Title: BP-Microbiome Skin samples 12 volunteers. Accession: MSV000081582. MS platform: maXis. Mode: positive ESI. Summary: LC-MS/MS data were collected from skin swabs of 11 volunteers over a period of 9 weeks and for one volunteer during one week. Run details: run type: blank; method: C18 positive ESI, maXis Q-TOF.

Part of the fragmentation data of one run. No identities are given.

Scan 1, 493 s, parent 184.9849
mz 182.9753 intens 453 / mz 179.9873 intens 461 / mz 163.9889 intens 561 / mz 161.9653 intens 999 / mz 140.9912 intens 323 / mz 117.9812 intens 330 / mz 116.9750 intens 261 / mz 115.9689 intens 277

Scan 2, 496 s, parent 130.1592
mz 130.1561 intens 999 / mz 117.9619 intens 420 / mz 116.0824 intens 420 / mz 111.0157 intens 560 / mz 97.9482 intens 392 / mz 97.0119 intens 504

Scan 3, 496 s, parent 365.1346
mz 350.2787 intens 349 / mz 342.8624 intens 745 / mz 325.0594 intens 856 / mz 320.8706 intens 809 / mz 312.8048 intens 444 / mz 264.1275 intens 523 / mz 252.8819 intens 793 / mz 189.0705 intens 824 / mz 185.8886 intens 349 / mz 184.8871 intens 587 / mz 150.0527 intens 381 / mz 134.0289 intens 999 / mz 126.1663 intens 95 / mz 107.9621 intens 396 / mz 99.9633 intens 999 / mz 90.9801 intens 856

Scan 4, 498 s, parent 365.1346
mz 365.1367 intens 999 / mz 363.1792 intens 394 / mz 332.2200 intens 359 / mz 328.0446 intens 464 / mz 320.8617 intens 350 / mz 308.8374 intens 289 / mz 304.3125 intens 53 / mz 284.8131 intens 359 / mz 252.8744 intens 403 / mz 248.8725 intens 342 / mz 242.8628 intens 438 / mz 184.8925 intens 307 / mz 182.8950 intens 298 / mz 158.9586 intens 386 / mz 149.0196 intens 675

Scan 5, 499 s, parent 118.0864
mz 118.0866 intens 999 / mz 94.7577 intens 34

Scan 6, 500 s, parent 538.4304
mz 538.4287 intens 999 / mz 528.9952 intens 281 / mz 528.3142 intens 354 / mz 523.4227 intens 260 / mz 522.4454 intens 536 / mz 520.6431 intens 255 / mz 493.4002 intens 265 / mz 355.1429 intens 328 / mz 343.3092 intens 265 / mz 319.0584 intens 250 / mz 300.3062 intens 270 / mz 268.9173 intens 270 / mz 248.8972 intens 276 / mz 242.8996 intens 281 / mz 177.1152 intens 364 / mz 158.9658 intens 291 / mz 123.0748 intens 333 / mz 99.1162 intens 364

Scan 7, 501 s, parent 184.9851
mz 179.9780 intens 999 / mz 163.9660 intens 380 / mz 161.9691 intens 919 / mz 145.9534 intens 495 / mz 140.9942 intens 539 / mz 133.9761 intens 530 / mz 116.9759 intens 477 / mz 104.1380 intens 300

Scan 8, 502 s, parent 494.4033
mz 494.4077 intens 734 / mz 450.4072 intens 376 / mz 450.3801 intens 333 / mz 449.9644 intens 308 / mz 449.3848 intens 999 / mz 355.1544 intens 321 / mz 339.7442 intens 314 / mz 322.8801 intens 327 / mz 299.2944 intens 290 / mz 267.1470 intens 321 / mz 239.1397 intens 321 / mz 204.9180 intens 296 / mz 191.8770 intens 321 / mz 174.9946 intens 321 / mz 140.0676 intens 314 / mz 133.0914 intens 302 / mz 89.0554 intens 833 / mz 82.9440 intens 345

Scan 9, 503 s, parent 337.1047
mz 334.9285 intens 350 / mz 314.8790 intens 858 / mz 309.7043 intens 858 / mz 291.2502 intens 824 / mz 245.2260 intens 105 / mz 225.8835 intens 525 / mz 211.0474 intens 736 / mz 202.0568 intens 508 / mz 200.8858 intens 385 / mz 193.0050 intens 999 / mz 190.9008 intens 666 / mz 151.0967 intens 701 / mz 97.1079 intens 999

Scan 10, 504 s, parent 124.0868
mz 124.0867 intens 999 / mz 124.0494 intens 70 / mz 123.9653 intens 152 / mz 123.0945 intens 193

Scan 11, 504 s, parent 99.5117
mz 97.0079 intens 999

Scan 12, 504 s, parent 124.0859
mz 124.0872 intens 999 / mz 116.9729 intens 248

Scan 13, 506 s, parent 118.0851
mz 118.0860 intens 999 / mz 101.2852 intens 25

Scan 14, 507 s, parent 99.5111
mz 97.0079 intens 999 / mz 80.9394 intens 836

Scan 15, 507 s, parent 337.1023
mz 337.1019 intens 999 / mz 332.8795 intens 212 / mz 321.1713 intens 303 / mz 306.3373 intens 98 / mz 305.7844 intens 98 / mz 190.9007 intens 401 / mz 151.0722 intens 371 / mz 133.0983 intens 447 / mz 131.0809 intens 348 / mz 126.9735 intens 416 / mz 101.0593 intens 325

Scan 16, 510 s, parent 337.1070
mz 337.1088 intens 999 / mz 335.1977 intens 157 / mz 335.0048 intens 175 / mz 319.3464 intens 281 / mz 319.2718 intens 193 / mz 282.2790 intens 304 / mz 167.9226 intens 198

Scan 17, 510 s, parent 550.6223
mz 550.6240 intens 999 / mz 548.3376 intens 250 / mz 537.9813 intens 205 / mz 537.4697 intens 250 / mz 537.0082 intens 325 / mz 400.7888 intens 250 / mz 395.1060 intens 250 / mz 383.7805 intens 225 / mz 339.2974 intens 185 / mz 301.2200 intens 205 / mz 298.3515 intens 315 / mz 259.9376 intens 225 / mz 243.0889 intens 305 / mz 190.9255 intens 275 / mz 172.9861 intens 205 / mz 154.9476 intens 240 / mz 153.1219 intens 210 / mz 118.9658 intens 325

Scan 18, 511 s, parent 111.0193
mz 109.0185 intens 424 / mz 106.0136 intens 841 / mz 100.0119 intens 546 / mz 99.9970 intens 208 / mz 98.0067 intens 446 / mz 97.9914 intens 388 / mz 97.0094 intens 999 / mz 93.9526 intens 359 / mz 92.9456 intens 345 / mz 89.0000 intens 309

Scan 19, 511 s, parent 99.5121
mz 99.5126 intens 270 / mz 97.1824 intens 234 / mz 88.0051 intens 999

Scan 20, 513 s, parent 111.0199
mz 111.0177 intens 529 / mz 109.0206 intens 999 / mz 108.9786 intens 134 / mz 108.9267 intens 160 / mz 108.9101 intens 319 / mz 100.0126 intens 596 / mz 98.0248 intens 151 / mz 97.0060 intens 479

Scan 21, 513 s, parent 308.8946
mz 271.8757 intens 416 / mz 248.8691 intens 683 / mz 245.1729 intens 832 / mz 242.8409 intens 882 / mz 240.9024 intens 500 / mz 238.9041 intens 699 / mz 225.9551 intens 999 / mz 218.0235 intens 816 / mz 90.9782 intens 799

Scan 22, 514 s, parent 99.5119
mz 99.5100 intens 999 / mz 94.9765 intens 170 / mz 88.0050 intens 378

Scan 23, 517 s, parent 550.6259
mz 542.3981 intens 749 / mz 527.9991 intens 749 / mz 521.7415 intens 676 / mz 502.9160 intens 720 / mz 445.3334 intens 940 / mz 424.8015 intens 940 / mz 347.6974 intens 926 / mz 286.7990 intens 808 / mz 280.8944 intens 808 / mz 273.1490 intens 999 / mz 204.0907 intens 838 / mz 190.9117 intens 661 / mz 184.8761 intens 691 / mz 166.0882 intens 735 / mz 154.9203 intens 735 / mz 148.9782 intens 823 / mz 117.0955 intens 956 / mz 89.0600 intens 867

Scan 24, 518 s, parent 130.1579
mz 130.1563 intens 999 / mz 120.0262 intens 216 / mz 116.9719 intens 146 / mz 112.8897 intens 97 / mz 111.9496 intens 73 / mz 111.0203 intens 707 / mz 97.0451 intens 46 / mz 97.0109 intens 176 / mz 88.0032 intens 182

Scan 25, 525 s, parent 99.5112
mz 97.0099 intens 555 / mz 88.0013 intens 999 / mz 85.8937 intens 511

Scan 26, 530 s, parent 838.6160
mz 838.6150 intens 888 / mz 837.0304 intens 527 / mz 836.9625 intens 812 / mz 795.5571 intens 700 / mz 651.4529 intens 562 / mz 462.3490 intens 527 / mz 459.3233 intens 611 / mz 381.2533 intens 583 / mz 375.7961 intens 541 / mz 320.8935 intens 583 / mz 302.2248 intens 513 / mz 273.6947 intens 513 / mz 233.1717 intens 999 / mz 204.1731 intens 618 / mz 175.1304 intens 798 / mz 117.0904 intens 867 / mz 115.0755 intens 937 / mz 76.0888 intens 513

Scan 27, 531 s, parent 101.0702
mz 101.0706 intens 999 / mz 99.5046 intens 222

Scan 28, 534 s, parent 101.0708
mz 101.0709 intens 999

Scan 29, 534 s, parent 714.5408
mz 712.6058 intens 475 / mz 696.7117 intens 459 / mz 650.6066 intens 467 / mz 519.7599 intens 532 / mz 460.8546 intens 975 / mz 417.9670 intens 516 / mz 352.9740 intens 532 / mz 310.3066 intens 524 / mz 233.2022 intens 672 / mz 231.1213 intens 467 / mz 211.1024 intens 442 / mz 203.1690 intens 524 / mz 184.8834 intens 532 / mz 177.1156 intens 573 / mz 174.1517 intens 663 / mz 173.1496 intens 999 / mz 115.0759 intens 516 / mz 101.0988 intens 450

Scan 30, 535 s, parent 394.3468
mz 394.3484 intens 999 / mz 375.3532 intens 290 / mz 372.2055 intens 290 / mz 369.9041 intens 446 / mz 368.2047 intens 331 / mz 349.0631 intens 412 / mz 346.2017 intens 344 / mz 327.8537 intens 398 / mz 324.2606 intens 371 / mz 323.2543 intens 297 / mz 310.8634 intens 446 / mz 295.0179 intens 324 / mz 252.8206 intens 338 / mz 226.9493 intens 446 / mz 152.1444 intens 371 / mz 150.0284 intens 452 / mz 140.9064 intens 304 / mz 90.9763 intens 405

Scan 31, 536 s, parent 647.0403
mz 643.4802 intens 655 / mz 640.5397 intens 588 / mz 505.3624 intens 621 / mz 505.3311 intens 722 / mz 484.3536 intens 732 / mz 370.2980 intens 722 / mz 349.2637 intens 710 / mz 335.7220 intens 899 / mz 327.2205 intens 744 / mz 311.3243 intens 999 / mz 254.2862 intens 599 / mz 253.3044 intens 699 / mz 243.7402 intens 611 / mz 195.1569 intens 755 / mz 192.9470 intens 666 / mz 186.1244 intens 732 / mz 141.1732 intens 655 / mz 117.0891 intens 688

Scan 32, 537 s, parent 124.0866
mz 124.0868 intens 999 / mz 105.9514 intens 209

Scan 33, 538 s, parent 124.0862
mz 124.1204 intens 109 / mz 124.0864 intens 999 / mz 124.0415 intens 216 / mz 123.0945 intens 140

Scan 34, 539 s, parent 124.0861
mz 124.1449 intens 43 / mz 124.0866 intens 999 / mz 124.0386 intens 177 / mz 123.9633 intens 199

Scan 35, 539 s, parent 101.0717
mz 101.0696 intens 999 / mz 89.7387 intens 264

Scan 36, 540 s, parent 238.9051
mz 219.1173 intens 283 / mz 195.0822 intens 333 / mz 191.8664 intens 50 / mz 169.0092 intens 50 / mz 90.9954 intens 433 / mz 90.9727 intens 999

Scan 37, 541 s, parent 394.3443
mz 394.3447 intens 999 / mz 392.2824 intens 206 / mz 350.9900 intens 201 / mz 346.7793 intens 294 / mz 330.8340 intens 180 / mz 322.2403 intens 231 / mz 283.2186 intens 160 / mz 264.0469 intens 218 / mz 256.9594 intens 180 / mz 244.0137 intens 180 / mz 238.2290 intens 160 / mz 226.9505 intens 378 / mz 198.8625 intens 193 / mz 189.0078 intens 197 / mz 173.1223 intens 256 / mz 160.9688 intens 252 / mz 158.9622 intens 218 / mz 90.9802 intens 176

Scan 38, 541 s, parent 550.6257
mz 550.6274 intens 999 / mz 504.7375 intens 178 / mz 482.7585 intens 166 / mz 481.0042 intens 241 / mz 458.7959 intens 201 / mz 412.9953 intens 241 / mz 358.8546 intens 178 / mz 354.6905 intens 245 / mz 299.3554 intens 158 / mz 298.3604 intens 194 / mz 284.8301 intens 186 / mz 283.1651 intens 158 / mz 258.9677 intens 197 / mz 236.9574 intens 170 / mz 218.9289 intens 233 / mz 195.0682 intens 280 / mz 184.8846 intens 194 / mz 158.9635 intens 197

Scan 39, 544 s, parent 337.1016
mz 337.1037 intens 999 / mz 335.3360 intens 358 / mz 319.2825 intens 367 / mz 267.1080 intens 449 / mz 224.9761 intens 513 / mz 202.9819 intens 422 / mz 132.9911 intens 495 / mz 97.1000 intens 376

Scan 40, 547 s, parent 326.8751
mz 311.1791 intens 414 / mz 302.9236 intens 360 / mz 290.1927 intens 387 / mz 282.8806 intens 414 / mz 259.7103 intens 54 / mz 257.7629 intens 513 / mz 245.8803 intens 216 / mz 244.8869 intens 117 / mz 192.8698 intens 333 / mz 158.9656 intens 540 / mz 143.0835 intens 612 / mz 134.9995 intens 405 / mz 122.9912 intens 387 / mz 91.9803 intens 621 / mz 90.9771 intens 999

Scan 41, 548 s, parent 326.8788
mz 325.2279 intens 366 / mz 307.8357 intens 437 / mz 305.6839 intens 714 / mz 302.9236 intens 339 / mz 285.8978 intens 473 / mz 281.8985 intens 339 / mz 279.9061 intens 339 / mz 269.1916 intens 285 / mz 261.8965 intens 455 / mz 233.8918 intens 187 / mz 215.8892 intens 651 / mz 210.8887 intens 312 / mz 191.8992 intens 482 / mz 190.9037 intens 419 / mz 158.9645 intens 999 / mz 107.8548 intens 54 / mz 90.9770 intens 660

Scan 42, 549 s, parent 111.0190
mz 107.0099 intens 154 / mz 106.0906 intens 122 / mz 106.0164 intens 999 / mz 100.9555 intens 227 / mz 100.0149 intens 585 / mz 98.0072 intens 422 / mz 97.0084 intens 171

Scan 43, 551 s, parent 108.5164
mz 108.5148 intens 999 / mz 108.0737 intens 202

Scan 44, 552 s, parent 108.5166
mz 108.5143 intens 999 / mz 101.0055 intens 403 / mz 99.5092 intens 604

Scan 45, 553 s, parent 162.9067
mz 162.9058 intens 999 / mz 135.9713 intens 278 / mz 134.9601 intens 278 / mz 116.9686 intens 307 / mz 114.9542 intens 350

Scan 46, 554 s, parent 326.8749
mz 325.2365 intens 409 / mz 302.9094 intens 375 / mz 300.8405 intens 329 / mz 285.8975 intens 355 / mz 285.1216 intens 369 / mz 263.9044 intens 107 / mz 263.8333 intens 154 / mz 261.9188 intens 349 / mz 253.9121 intens 215 / mz 233.9068 intens 389 / mz 212.0419 intens 194 / mz 189.9680 intens 241 / mz 158.9656 intens 704 / mz 123.0749 intens 228 / mz 90.9743 intens 999

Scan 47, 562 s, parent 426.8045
mz 424.3429 intens 320 / mz 409.4070 intens 259 / mz 408.0044 intens 541 / mz 381.2494 intens 267 / mz 378.8234 intens 351 / mz 376.8527 intens 450 / mz 357.2066 intens 351 / mz 324.8083 intens 267 / mz 320.8651 intens 221 / mz 310.8438 intens 450 / mz 237.2570 intens 282 / mz 225.0864 intens 351 / mz 216.9184 intens 359 / mz 215.1564 intens 183 / mz 158.9722 intens 351 / mz 135.0040 intens 236 / mz 101.0553 intens 305 / mz 90.9773 intens 999

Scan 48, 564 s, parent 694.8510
mz 584.9048 intens 503 / mz 563.3708 intens 632 / mz 328.7504 intens 438 / mz 301.7100 intens 470 / mz 273.2033 intens 754 / mz 244.1593 intens 432 / mz 243.1779 intens 999 / mz 231.1957 intens 451 / mz 215.1477 intens 464 / mz 184.8847 intens 606 / mz 173.1539 intens 851 / mz 117.0875 intens 993 / mz 116.1144 intens 664 / mz 115.1121 intens 477 / mz 115.0774 intens 445 / mz 101.0952 intens 709 / mz 83.0871 intens 451 / mz 81.0055 intens 464

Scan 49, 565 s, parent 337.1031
mz 321.0324 intens 999 / mz 291.2602 intens 832 / mz 290.8566 intens 466 / mz 269.1848 intens 749 / mz 251.2299 intens 682 / mz 222.8848 intens 599 / mz 190.9062 intens 999 / mz 184.8899 intens 666 / mz 158.9647 intens 699 / mz 141.1590 intens 982

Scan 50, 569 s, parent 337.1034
mz 337.1049 intens 999 / mz 318.8145 intens 136 / mz 284.8003 intens 581 / mz 270.9726 intens 381 / mz 270.8875 intens 581 / mz 268.8888 intens 518 / mz 243.0957 intens 509 / mz 224.2854 intens 291 / mz 200.9426 intens 454 / mz 190.8985 intens 345 / mz 184.8794 intens 545 / mz 182.8980 intens 372

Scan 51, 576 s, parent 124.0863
mz 124.0876 intens 999 / mz 106.0640 intens 133

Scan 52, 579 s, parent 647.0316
mz 638.0336 intens 677 / mz 621.3909 intens 576 / mz 486.8861 intens 677 / mz 447.3039 intens 593 / mz 438.2685 intens 576 / mz 380.7610 intens 576 / mz 369.3742 intens 999 / mz 338.8110 intens 584 / mz 334.2379 intens 652 / mz 293.6880 intens 652 / mz 287.6957 intens 610 / mz 273.1987 intens 737 / mz 253.2956 intens 923 / mz 235.1645 intens 576 / mz 177.1236 intens 584 / mz 117.0908 intens 889 / mz 98.9859 intens 652 / mz 81.0272 intens 872

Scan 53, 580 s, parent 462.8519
mz 444.1945 intens 295 / mz 421.3437 intens 282 / mz 403.7962 intens 309 / mz 395.9967 intens 329 / mz 294.9332 intens 389 / mz 256.9757 intens 275 / mz 256.9502 intens 288 / mz 244.8407 intens 275 / mz 226.9800 intens 322 / mz 226.9556 intens 831 / mz 222.9181 intens 416 / mz 208.8875 intens 349 / mz 195.1351 intens 342 / mz 184.8902 intens 375 / mz 183.2100 intens 315 / mz 182.8900 intens 349 / mz 158.9628 intens 999 / mz 99.1146 intens 436

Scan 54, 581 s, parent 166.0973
mz 166.1007 intens 999 / mz 131.9610 intens 354 / mz 125.0657 intens 530 / mz 124.0876 intens 937 / mz 108.0634 intens 265 / mz 107.0635 intens 451

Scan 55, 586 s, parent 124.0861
mz 124.0870 intens 999 / mz 107.0674 intens 104

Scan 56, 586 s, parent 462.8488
mz 329.1649 intens 260 / mz 327.8678 intens 209 / mz 265.1782 intens 229 / mz 257.1055 intens 194 / mz 256.9589 intens 224 / mz 236.1283 intens 270 / mz 226.9520 intens 754 / mz 186.8925 intens 199 / mz 184.8815 intens 199 / mz 161.0820 intens 285 / mz 158.9619 intens 999 / mz 135.0063 intens 219 / mz 125.9808 intens 311 / mz 118.0763 intens 250 / mz 113.1306 intens 285 / mz 111.1119 intens 194 / mz 90.9757 intens 250 / mz 85.1014 intens 265

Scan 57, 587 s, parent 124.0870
mz 124.0878 intens 999 / mz 84.0139 intens 171

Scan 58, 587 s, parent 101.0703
mz 101.0715 intens 999

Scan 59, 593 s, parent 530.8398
mz 482.7547 intens 148 / mz 427.3099 intens 168 / mz 406.9260 intens 188 / mz 390.8077 intens 152 / mz 381.8173 intens 224 / mz 327.9048 intens 268 / mz 309.9010 intens 184 / mz 306.9056 intens 244 / mz 302.8722 intens 156 / mz 226.9532 intens 999 / mz 203.8783 intens 184 / mz 193.9013 intens 204 / mz 184.8875 intens 136 / mz 176.9730 intens 200 / mz 158.9678 intens 292 / mz 133.0803 intens 164 / mz 109.0993 intens 156 / mz 90.9742 intens 204

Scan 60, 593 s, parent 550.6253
mz 550.6279 intens 999 / mz 548.4078 intens 175 / mz 537.0194 intens 171 / mz 529.0107 intens 229 / mz 402.7661 intens 178 / mz 368.8466 intens 188 / mz 354.8819 intens 164 / mz 344.8574 intens 161 / mz 299.3399 intens 171 / mz 298.3605 intens 240 / mz 253.8305 intens 246 / mz 243.1855 intens 175 / mz 218.9240 intens 168 / mz 206.8696 intens 157 / mz 184.8820 intens 161 / mz 157.0186 intens 185 / mz 117.9578 intens 263 / mz 80.9575 intens 267
